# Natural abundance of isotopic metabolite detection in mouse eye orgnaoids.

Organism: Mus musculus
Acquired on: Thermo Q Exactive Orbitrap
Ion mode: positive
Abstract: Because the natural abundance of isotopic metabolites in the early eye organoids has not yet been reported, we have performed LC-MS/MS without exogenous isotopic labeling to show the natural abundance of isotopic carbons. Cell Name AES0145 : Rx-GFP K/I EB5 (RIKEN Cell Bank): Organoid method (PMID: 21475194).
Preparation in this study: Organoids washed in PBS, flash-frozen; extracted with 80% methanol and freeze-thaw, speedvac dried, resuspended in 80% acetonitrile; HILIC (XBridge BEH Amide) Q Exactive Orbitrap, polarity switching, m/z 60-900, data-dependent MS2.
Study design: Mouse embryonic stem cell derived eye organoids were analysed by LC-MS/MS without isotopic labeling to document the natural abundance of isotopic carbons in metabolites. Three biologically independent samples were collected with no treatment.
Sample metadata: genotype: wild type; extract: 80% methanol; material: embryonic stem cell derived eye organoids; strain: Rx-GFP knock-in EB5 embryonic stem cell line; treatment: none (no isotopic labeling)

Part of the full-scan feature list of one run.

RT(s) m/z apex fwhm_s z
484 203.1393 2.5e5 53 -
484 143.0813 2.5e5 48 -
484 251.0957 2.3e5 11 -
484 129.1022 2.3e5 37 -
484 158.0476 2.3e5 11 -
484 183.1126 2.2e5 79 -
484 137.1070 2.0e5 35 -
484 176.0917 1.9e5 40 -
484 130.1329 1.9e5 47 -
484 116.0662 1.8e5 16 -
484 189.1230 1.8e5 29 -
484 123.0916 1.8e5 44 -
484 124.0241 1.8e5 11 -
484 140.0016 1.7e5 10 -
484 145.1520 1.5e5 29 -
484 217.1640 1.4e5 16 -
484 164.0913 1.4e5 19 -
484 119.0804 1.3e5 34 -
484 227.1385 1.2e5 32 -
484 158.0915 1.1e5 14 -
484 130.0650 1.1e5 18 -
484 119.0161 1.1e5 34 -
484 86.1178 9.9e4 18 -
486 88.0756 8.9e5 23 -
486 151.0576 5.4e5 24 -
486 184.0451 4.8e5 10 -
486 86.0995 4.6e5 11 -
486 115.0866 3.2e5 34 -
486 128.1067 2.4e5 19 -
486 206.1583 2.2e5 51 -
486 157.0969 2.2e5 21 -
486 148.0968 2.2e5 69 -
486 252.0479 2.1e5 10 -
486 167.1178 1.9e5 66 -
486 175.0863 1.9e5 16 -
486 241.0492 1.7e5 6 -
486 86.1012 1.7e5 29 -
486 98.9186 1.7e5 11 -
486 185.1743 1.7e5 55 -
486 134.0307 1.6e5 13 -
486 262.2207 1.6e5 91 -
486 172.1072 1.3e5 10 -
486 140.0701 1.1e5 10 -
487 88.1120 9.5e5 26 -
487 150.0525 5.9e5 23 -
487 96.9217 5.2e5 11 -
487 130.0974 2.7e5 11 -
487 115.0962 2.6e5 55 -
487 62.0602 2.3e5 35 -
487 282.1194 2.0e5 10 -
487 169.1154 1.4e5 31 -
489 150.9765 1.0e6 16 -
489 131.0814 4.2e5 26 -
489 186.8279 3.8e5 11 -
489 113.1071 3.3e5 87 -
489 144.1487 3.1e5 52 -
489 260.7606 2.5e5 6 -
489 262.7575 2.2e5 8 -
489 270.0044 2.1e5 14 -
489 151.0962 1.5e5 24 -
489 148.0876 1.4e5 31 -
489 127.0866 1.2e5 29 -
489 169.0967 1.2e5 34 -
489 116.0889 1.1e5 13 -
489 199.1444 1.1e5 16 -
491 192.0395 6.0e5 10 -
491 76.0667 3.7e5 45 -
491 188.8251 3.0e5 8 -
491 69.0448 2.7e5 44 -
491 125.0710 2.0e5 63 -
491 315.9511 1.5e5 6 -
491 302.0270 1.0e5 16 -
492 116.8908 6.6e5 24 -
492 299.9020 6.3e5 11 -
492 209.9958 6.1e5 11 -
492 278.9514 6.1e5 29 -
492 129.1119 5.9e5 40 -
492 200.1486 4.4e5 156 -
492 147.1125 4.1e5 68 -
492 412.9761 4.0e5 6 -
492 395.0194 3.9e5 6 -
492 136.1062 3.1e5 47 -
492 145.1333 2.8e5 34 -
492 74.0964 2.8e5 42 -
492 142.0863 2.7e5 37 -
492 405.8570 2.2e5 10 -
492 407.8540 2.1e5 11 -
492 61.0286 2.0e5 23 -
492 281.9456 1.9e5 13 -
492 105.0923 1.9e5 31 -
492 142.0965 1.9e5 42 -
492 91.0857 1.8e5 56 -
492 159.1674 1.8e5 48 -
492 171.1312 1.7e5 31 -
492 240.8829 1.7e5 19 -
492 171.0867 1.5e5 24 -
492 116.0747 1.4e5 18 -
492 397.8786 1.4e5 8 -
492 124.0868 1.4e5 32 -
492 189.1327 1.2e5 10 -
492 197.1385 1.1e5 23 -
494 331.9247 9.5e5 16 -
494 177.0423 7.9e5 11 -
494 333.9220 5.6e5 14 -
494 119.0490 4.7e5 24 -
494 353.9569 4.2e5 11 -
494 103.0865 4.1e5 32 -
494 182.0718 4.0e5 11 -
494 301.8992 3.8e5 11 -
494 86.0600 3.3e5 42 -
494 336.0004 2.8e5 14 -
494 183.0778 2.5e5 16 -
494 130.1153 2.2e5 119 -
494 132.0615 2.2e5 18 -
494 280.9490 2.0e5 24 -
494 297.0032 2.0e5 13 -
494 192.9664 1.4e5 23 -
494 203.1483 1.1e5 14 -
494 220.1640 1.1e5 37 -
494 222.9878 9.8e4 13 -
494 155.1363 8.7e4 13 -
495 381.0040 1.0e6 11 -
495 147.0438 6.8e5 26 -
495 363.0477 6.2e5 24 1
495 444.9988 5.3e5 13 -
495 106.0684 3.7e5 53 -
495 383.0015 2.3e5 10 -
495 96.9277 2.2e5 21 -
495 116.0800 2.0e5 45 -
495 429.9017 1.8e5 21 -
495 219.1796 1.8e5 40 -
495 100.0755 1.3e5 45 -
495 205.1275 1.2e5 53 -
495 279.0929 9.3e4 32 -
497 421.9234 4.3e5 11 -
497 136.9337 4.1e5 24 -
497 182.0729 4.1e5 27 -
497 478.9806 3.7e5 10 -
497 101.0709 3.0e5 35 -
497 193.9866 2.8e5 23 -
497 220.1738 2.8e5 73 -
497 167.0926 2.4e5 42 -
497 550.9538 2.0e5 13 -
497 138.0912 1.8e5 53 -
497 258.0045 1.4e5 16 -
497 126.0912 1.4e5 21 -
497 150.0945 1.3e5 42 -
497 102.0652 1.0e5 16 -
497 307.9728 9.3e4 10 -
499 118.0816 8.9e5 13 -
499 294.9376 3.9e5 26 -
499 164.9350 3.0e5 26 -
499 121.0646 2.4e5 35 -
499 392.9144 2.0e5 24 -
499 238.0322 1.8e5 23 -
499 170.9468 1.8e5 26 -
499 208.9799 1.7e5 24 -
499 204.9064 1.6e5 18 -
499 167.9450 1.6e5 24 -
499 431.8992 1.1e5 13 -
500 477.0215 1.1e6 21 -
500 122.9243 6.0e5 27 -
500 241.9977 5.9e5 27 -
500 171.9585 4.8e5 26 -
500 118.0800 4.8e5 13 -
500 156.0420 4.5e5 21 -
500 269.9278 4.1e5 24 -
500 365.9051 4.1e5 23 -
500 182.0898 3.8e5 19 -
500 223.1075 2.3e5 29 -
500 136.9328 2.1e5 23 -
500 324.9949 1.9e5 19 -
500 427.0422 1.6e5 23 -
500 338.8594 1.6e5 24 -
500 365.0454 1.4e5 11 -
500 211.0149 1.1e5 16 -
500 124.0472 1.0e5 19 -
500 519.8999 9.6e4 11 -
502 267.9302 7.3e5 24 -
502 350.0357 5.1e5 21 -
502 118.0710 2.1e5 26 -
502 118.1208 2.1e5 10 -
502 461.0249 1.8e5 21 -
502 696.0482 1.6e5 14 -
503 194.0071 5.2e5 21 -
503 504.0665 2.4e5 19 -
503 602.0436 2.2e5 19 -
503 118.0955 2.0e5 31 -
503 258.0068 2.0e5 18 -
503 123.9279 1.5e5 24 -
505 118.1014 3.0e5 10 -
505 249.9642 1.7e5 16 -
505 322.9882 1.6e5 18 -
507 96.0807 3.5e5 29 -
507 421.9597 2.7e5 18 -
507 392.9527 2.3e5 18 -
507 263.9435 1.3e5 13 -
507 257.9814 1.3e5 14 -
508 351.0301 1.0e6 21 1
508 144.1016 8.4e5 79 -
